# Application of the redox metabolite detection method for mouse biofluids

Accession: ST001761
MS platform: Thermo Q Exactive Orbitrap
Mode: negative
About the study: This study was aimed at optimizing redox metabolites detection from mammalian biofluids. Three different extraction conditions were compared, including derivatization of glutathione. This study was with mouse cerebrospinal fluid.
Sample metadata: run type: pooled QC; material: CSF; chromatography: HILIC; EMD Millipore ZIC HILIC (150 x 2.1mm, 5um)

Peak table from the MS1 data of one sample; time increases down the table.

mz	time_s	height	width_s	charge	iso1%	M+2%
133.945	696	3.1e4	72	-	-	-
168.013	696	2.6e4	77	-	-	-
103.040	696	2.6e4	35	-	-	-
90.972	698	2.0e5	20	-	-	-
76.970	698	2.0e5	22	-	-	-
313.005	698	3.4e4	26	-	-	-
209.976	698	3.3e4	18	-	-	-
234.933	698	2.9e4	25	-	-	-
154.088	698	2.8e4	88	-	-	-
200.987	698	2.6e4	81	-	-	-
366.928	698	2.3e4	9	-	-	-
165.041	700	3.0e5	55	-	-	-
88.988	700	2.5e5	11	-	-	-
288.950	700	1.2e5	15	-	-	-
210.973	700	1.2e5	18	-	-	-
168.082	700	9.5e4	31	-	-	-
216.935	700	5.5e4	18	-	-	-
150.963	700	5.4e4	13	-	-	-
270.940	700	4.8e4	7	-	-	-
110.970	700	4.4e4	18	-	-	-
256.927	700	3.2e4	14	-	-	-
287.954	700	2.9e4	14	-	-	-
94.984	700	2.7e4	11	-	-	-
274.925	700	2.2e4	21	-	-	-
250.910	701	2.4e4	15	-	-	-
96.970	702	3.8e4	136	-	-	-
184.939	702	3.1e4	18	-	-	-
117.056	702	2.4e4	68	-	-	-
306.986	704	1.0e5	4	1	17	9
105.020	704	9.7e4	39	-	-	-
257.982	704	5.4e4	4	-	-	-
364.992	704	3.0e4	4	-	-	-
111.045	704	2.9e4	68	-	-	-
124.041	704	2.7e4	83	-	-	-
165.997	704	2.7e4	157	-	-	-
416.948	704	2.3e4	7	-	-	-
275.014	704	2.3e4	4	-	-	-
294.135	707	3.0e4	7	-	-	-
611.149	707	2.3e4	11	-	-	-
134.961	707	2.3e4	42	-	-	-
99.009	709	7.4e4	74	-	-	-
173.958	709	6.8e4	210	-	-	-
224.907	709	4.8e4	20	-	-	-
158.976	709	3.2e4	7	-	-	-
264.899	710	2.6e4	21	-	-	-
96.960	711	1.8e5	20	-	-	-
118.942	711	1.3e5	22	-	-	-
158.935	713	5.6e4	24	-	-	-
257.982	713	3.5e4	5	-	-	-
192.911	713	2.5e4	15	-	-	-
186.005	715	4.0e4	18	-	-	-
93.019	717	2.5e4	9	-	-	-
140.979	720	1.0e5	22	-	-	-
96.978	720	8.5e4	22	-	-	-
165.041	722	2.6e5	11	-	-	-
135.030	722	2.4e5	11	-	-	-
151.041	722	9.8e4	11	-	-	-
306.986	722	9.2e4	5	1	11	9
94.993	722	6.5e4	99	-	-	-
257.982	722	5.0e4	4	-	-	-
364.992	722	3.7e4	9	-	-	-
169.088	724	4.2e4	180	-	-	-
144.976	724	2.5e4	129	-	-	-
173.083	726	2.6e4	134	-	-	-
277.145	726	2.3e4	13	-	-	-
458.905	728	1.1e5	21	1	19	48
286.920	728	1.0e5	23	-	-	-
288.919	728	5.3e4	21	-	-	-
123.999	728	2.7e4	20	-	-	-
213.983	728	2.3e4	22	-	-	-
95.981	731	1.2e5	42	-	-	-
122.968	731	1.1e5	13	-	-	-
106.997	731	3.4e4	18	-	-	-
123.057	731	2.6e4	129	-	-	-
140.979	733	1.1e5	35	-	-	-
96.978	733	7.1e4	11	-	-	-
165.020	735	2.0e5	35	1	15	-
137.941	735	2.6e4	61	-	-	-
120.973	735	2.2e4	35	-	-	-
76.970	737	2.0e5	35	-	-	-
146.966	737	1.4e5	99	-	-	-
394.853	737	3.1e4	26	-	-	-
73.030	739	7.5e4	39	-	-	-
280.906	739	4.1e4	58	-	-	-
165.042	742	2.7e5	35	-	-	-
152.037	742	3.5e4	109	-	-	-
172.971	742	3.0e4	88	-	-	-
129.093	744	1.5e5	35	-	-	-
128.997	744	1.2e5	35	-	-	-
122.968	744	1.1e5	18	-	-	-
257.982	744	6.0e4	4	-	-	-
135.030	746	2.6e5	31	-	-	-
156.944	746	2.2e5	35	-	-	-
162.961	746	1.4e5	79	-	-	-
180.959	746	9.7e4	219	-	-	-
105.020	746	9.4e4	35	-	-	-
184.969	746	4.7e4	274	-	-	-
89.025	748	2.4e5	35	-	-	-
128.036	748	1.8e5	46	-	-	-
110.025	748	1.2e5	35	-	-	-
